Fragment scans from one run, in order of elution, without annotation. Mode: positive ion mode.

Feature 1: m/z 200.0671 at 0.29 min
1. 76.0398:7
2. 96.0768:5
3. 124.0208:5
4. 140.0674:29
5. 140.1063:4
6. 140.9675:4
7. 140.9948:18
8. 141.9954:6
9. 164.9276:5
10. 200.0666:100

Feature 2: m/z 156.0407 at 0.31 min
1. 83.0614:1
2. 96.9655:1
3. 98.0378:1
4. 110.0699:4
5. 112.0489:3
6. 112.0729:1
7. 112.1098:1
8. 128.0198:1
9. 130.0607:2
10. 156.0404:100

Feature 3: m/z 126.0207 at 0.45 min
1. 108.0137:5
2. 109.0232:5
3. 126.0218:100

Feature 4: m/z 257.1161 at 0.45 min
1. 86.0949:52
2. 104.1072:67
3. 132.1006:100
4. 133.0726:17
5. 155.9687:19
6. 184.0219:17
7. 184.0705:27
8. 200.0463:22
9. 215.9973:25
10. 228.0643:13

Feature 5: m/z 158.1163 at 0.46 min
1. 83.0477:4
2. 97.9667:2
3. 98.9743:10
4. 101.0562:2
5. 113.0411:2
6. 116.9858:8
7. 130.0462:3
8. 150.9707:3
9. 152.9783:2
10. 158.1167:100

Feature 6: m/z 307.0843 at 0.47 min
1. 83.9571:28
2. 84.0418:36
3. 130.0479:100
4. 136.0729:32
5. 161.0520:34
6. 165.0555:56
7. 177.0291:54
8. 182.0762:29
9. 231.0387:36
10. 265.0294:41

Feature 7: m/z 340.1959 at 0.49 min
1. 86.0969:19
2. 132.1005:100
3. 133.1039:8
4. 155.0872:4
5. 175.1147:5
6. 308.9637:4
7. 338.1805:9

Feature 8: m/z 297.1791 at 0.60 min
1. 86.0937:11
2. 120.0798:100
3. 132.0991:53
4. 133.1038:9
5. 136.0561:5
6. 166.0854:84
7. 167.0909:18
8. 182.0874:5
9. 232.9773:6
10. 239.0552:5

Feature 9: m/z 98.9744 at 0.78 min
1. 98.0580:5
2. 98.9746:100

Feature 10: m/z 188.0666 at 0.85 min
1. 86.0947:8
2. 98.9721:9
3. 110.0712:42
4. 116.0683:22
5. 118.0526:6
6. 143.0030:12
7. 149.1020:7
8. 157.1042:10
9. 185.0966:7
10. 188.0656:100

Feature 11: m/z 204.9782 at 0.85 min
1. 98.9749:46
2. 102.0066:11
3. 150.9791:14
4. 158.9728:100
5. 158.9982:11
6. 163.9685:11
7. 176.9907:34
8. 192.0404:10
9. 195.0191:12
10. 204.9810:13

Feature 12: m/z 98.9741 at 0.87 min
1. 97.9719:7
2. 98.9745:100

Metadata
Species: Mus musculus
MS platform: maXis
Sample: health: autism spectrum disorder model
Project: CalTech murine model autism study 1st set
